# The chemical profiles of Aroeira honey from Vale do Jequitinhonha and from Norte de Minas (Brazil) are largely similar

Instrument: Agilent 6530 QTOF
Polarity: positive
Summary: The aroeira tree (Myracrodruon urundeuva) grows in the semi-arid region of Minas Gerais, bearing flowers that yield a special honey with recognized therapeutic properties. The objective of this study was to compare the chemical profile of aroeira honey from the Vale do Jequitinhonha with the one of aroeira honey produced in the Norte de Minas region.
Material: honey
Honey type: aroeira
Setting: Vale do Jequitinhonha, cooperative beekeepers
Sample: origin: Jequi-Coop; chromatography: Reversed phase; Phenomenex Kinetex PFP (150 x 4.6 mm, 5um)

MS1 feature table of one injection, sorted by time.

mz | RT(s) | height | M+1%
301.050 | 166 | 1.5e3 | -
113.964 | 166 | 1.3e3 | -
273.109 | 166 | 1.1e3 | -
193.050 | 166 | 1.1e3 | -
274.087 | 166 | 1.1e3 | -
129.053 | 166 | 1.1e3 | -
415.053 | 166 | 1.0e3 | -
321.050 | 167 | 2.1e3 | -
417.049 | 167 | 1.7e3 | -
325.072 | 167 | 1.6e3 | -
293.071 | 167 | 1.4e3 | -
271.042 | 167 | 1.2e3 | -
314.122 | 167 | 1.2e3 | -
188.971 | 167 | 1.1e3 | -
399.085 | 167 | 1.0e3 | -
169.008 | 167 | 4.2e3 | -
156.102 | 167 | 3.7e3 | -
229.030 | 167 | 2.1e3 | -
116.014 | 167 | 1.8e3 | -
152.024 | 167 | 1.7e3 | -
110.012 | 167 | 1.6e3 | -
577.150 | 167 | 1.5e3 | -
217.028 | 167 | 1.1e3 | -
207.030 | 167 | 1.1e3 | -
122.016 | 167 | 1.1e3 | -
273.031 | 167 | 1.1e3 | -
274.129 | 168 | 4.2e3 | -
167.027 | 168 | 3.0e3 | -
286.092 | 168 | 2.0e3 | -
280.096 | 168 | 1.7e3 | -
253.050 | 168 | 1.6e3 | -
368.109 | 168 | 1.5e3 | -
140.107 | 168 | 1.5e3 | -
429.091 | 168 | 1.0e3 | -
185.039 | 168 | 4.7e3 | -
381.142 | 168 | 3.1e3 | 32
608.192 | 168 | 2.2e3 | -
176.033 | 168 | 2.0e3 | -
198.089 | 168 | 1.9e3 | -
266.076 | 168 | 1.7e3 | -
627.118 | 168 | 1.7e3 | -
129.056 | 168 | 1.3e3 | -
113.022 | 168 | 1.3e3 | -
139.017 | 168 | 1.2e3 | -
128.954 | 168 | 1.1e3 | -
440.177 | 169 | 4.7e3 | -
198.113 | 169 | 4.3e3 | -
415.103 | 169 | 3.7e3 | -
265.002 | 169 | 3.7e3 | -
287.074 | 169 | 3.0e3 | -
465.069 | 169 | 2.7e3 | -
445.111 | 169 | 2.4e3 | -
230.103 | 169 | 2.3e3 | -
175.019 | 169 | 1.8e3 | -
475.076 | 169 | 1.5e3 | -
241.027 | 169 | 1.5e3 | -
608.188 | 169 | 1.4e3 | -
184.031 | 169 | 1.2e3 | -
607.116 | 169 | 1.2e3 | -
176.968 | 169 | 1.1e3 | -
128.986 | 169 | 3.4e3 | -
397.092 | 169 | 3.4e3 | -
337.161 | 169 | 3.2e3 | -
309.049 | 169 | 3.2e3 | -
319.151 | 169 | 3.1e3 | 29
325.023 | 169 | 2.8e3 | -
170.034 | 169 | 2.5e3 | -
296.576 | 169 | 2.3e3 | -
427.075 | 169 | 1.9e3 | -
157.050 | 169 | 1.4e3 | -
288.078 | 169 | 1.3e3 | -
362.977 | 169 | 1.2e3 | -
186.078 | 169 | 1.1e3 | -
307.060 | 170 | 4.0e3 | -
249.030 | 170 | 4.0e3 | -
322.120 | 170 | 2.6e3 | -
190.107 | 170 | 2.5e3 | -
204.979 | 170 | 1.8e3 | -
279.073 | 170 | 1.8e3 | -
300.979 | 170 | 1.7e3 | -
198.052 | 170 | 1.5e3 | -
495.076 | 170 | 1.4e3 | -
140.066 | 170 | 1.4e3 | -
200.122 | 170 | 1.4e3 | -
591.142 | 170 | 1.3e3 | -
275.132 | 170 | 1.1e3 | -
110.048 | 170 | 3.1e3 | -
390.137 | 170 | 1.8e3 | -
246.131 | 170 | 1.4e3 | -
206.547 | 170 | 1.3e3 | -
214.042 | 170 | 1.1e3 | -
125.071 | 171 | 4.2e3 | -
295.064 | 171 | 3.7e3 | -
319.100 | 171 | 3.4e3 | -
133.050 | 171 | 2.4e3 | -
126.970 | 171 | 2.0e3 | -
337.109 | 171 | 1.4e3 | -
495.023 | 171 | 1.1e3 | -
146.023 | 171 | 3.4e3 | -
411.092 | 171 | 2.1e3 | -
159.022 | 171 | 1.7e3 | -
179.056 | 171 | 1.7e3 | -
253.119 | 171 | 1.6e3 | -
317.084 | 171 | 1.5e3 | -
335.133 | 171 | 1.3e3 | -
246.136 | 171 | 1.2e3 | -
280.065 | 172 | 3.1e3 | -
296.125 | 172 | 2.9e3 | -
319.062 | 172 | 2.8e3 | -
358.137 | 172 | 1.8e3 | -
274.093 | 172 | 1.4e3 | -
498.153 | 172 | 1.3e3 | -
164.985 | 172 | 1.1e3 | -
236.992 | 172 | 1.1e3 | -
361.083 | 172 | 3.3e3 | -
130.993 | 172 | 2.0e3 | -
422.166 | 172 | 1.7e3 | -
382.135 | 172 | 1.6e3 | -
557.148 | 172 | 1.6e3 | -
114.997 | 172 | 1.5e3 | -
205.057 | 172 | 1.4e3 | -
279.159 | 172 | 1.4e3 | -
231.087 | 172 | 1.2e3 | -
358.143 | 172 | 1.2e3 | -
114.056 | 172 | 1.1e3 | -
292.997 | 172 | 1.1e3 | -
190.032 | 173 | 1.9e3 | -
399.082 | 173 | 1.7e3 | -
290.095 | 173 | 1.7e3 | -
241.030 | 173 | 1.4e3 | -
272.964 | 173 | 2.1e3 | -
199.019 | 173 | 1.7e3 | -
156.958 | 173 | 1.5e3 | -
142.990 | 173 | 1.2e3 | -
174.990 | 173 | 1.1e3 | -
114.092 | 174 | 4.5e3 | -
232.128 | 174 | 3.0e3 | -
212.055 | 174 | 2.4e3 | -
272.566 | 174 | 1.6e3 | -
131.016 | 174 | 1.4e3 | -
128.953 | 174 | 1.3e3 | -
407.116 | 174 | 1.1e3 | -
465.122 | 174 | 1.0e3 | -
313.102 | 174 | 3.0e3 | -
122.096 | 174 | 3.0e3 | -
333.079 | 174 | 2.5e3 | -
110.070 | 174 | 1.9e3 | -
511.164 | 174 | 1.4e3 | -
207.028 | 174 | 1.1e3 | -
160.098 | 175 | 1.9e3 | -
136.991 | 175 | 1.2e3 | -
445.086 | 175 | 1.1e3 | -
673.217 | 175 | 3.4e3 | 34
497.058 | 175 | 2.7e3 | -
302.143 | 175 | 2.6e3 | -
279.040 | 175 | 2.2e3 | -
171.063 | 175 | 2.0e3 | -
280.137 | 175 | 1.9e3 | -
168.959 | 175 | 1.4e3 | -
143.084 | 175 | 1.3e3 | -
113.059 | 175 | 1.1e3 | -
136.077 | 176 | 1.7e3 | -
289.052 | 176 | 1.6e3 | -
185.008 | 176 | 1.5e3 | -
472.204 | 176 | 1.1e3 | -
315.157 | 176 | 1.1e3 | -
155.951 | 176 | 1.1e3 | -
332.968 | 176 | 1.9e3 | -
329.169 | 176 | 1.4e3 | -
288.108 | 176 | 1.3e3 | -
376.161 | 176 | 1.0e3 | -
437.057 | 177 | 2.6e3 | -
291.041 | 177 | 2.0e3 | -
420.184 | 177 | 1.7e3 | -
249.039 | 177 | 1.6e3 | -
423.112 | 177 | 1.5e3 | -
218.072 | 177 | 1.4e3 | -
453.027 | 177 | 1.3e3 | -
206.048 | 177 | 1.1e3 | -
241.026 | 177 | 1.1e3 | -
128.043 | 177 | 1.1e3 | -
252.956 | 177 | 1.8e3 | -
215.051 | 177 | 1.5e3 | -
212.924 | 177 | 1.4e3 | -
137.015 | 177 | 1.2e3 | -
205.061 | 177 | 1.2e3 | -
451.031 | 178 | 2.5e3 | -
393.100 | 178 | 2.2e3 | -
280.997 | 178 | 1.4e3 | -
301.016 | 178 | 1.3e3 | -
175.017 | 178 | 1.3e3 | -
182.084 | 178 | 1.2e3 | -
427.077 | 178 | 1.1e3 | -
322.151 | 178 | 1.1e3 | -
102.997 | 178 | 1.1e3 | -
126.055 | 178 | 2.6e3 | -
259.081 | 178 | 2.1e3 | -
150.077 | 178 | 1.7e3 | -
261.032 | 178 | 1.3e3 | -
202.107 | 178 | 1.2e3 | -
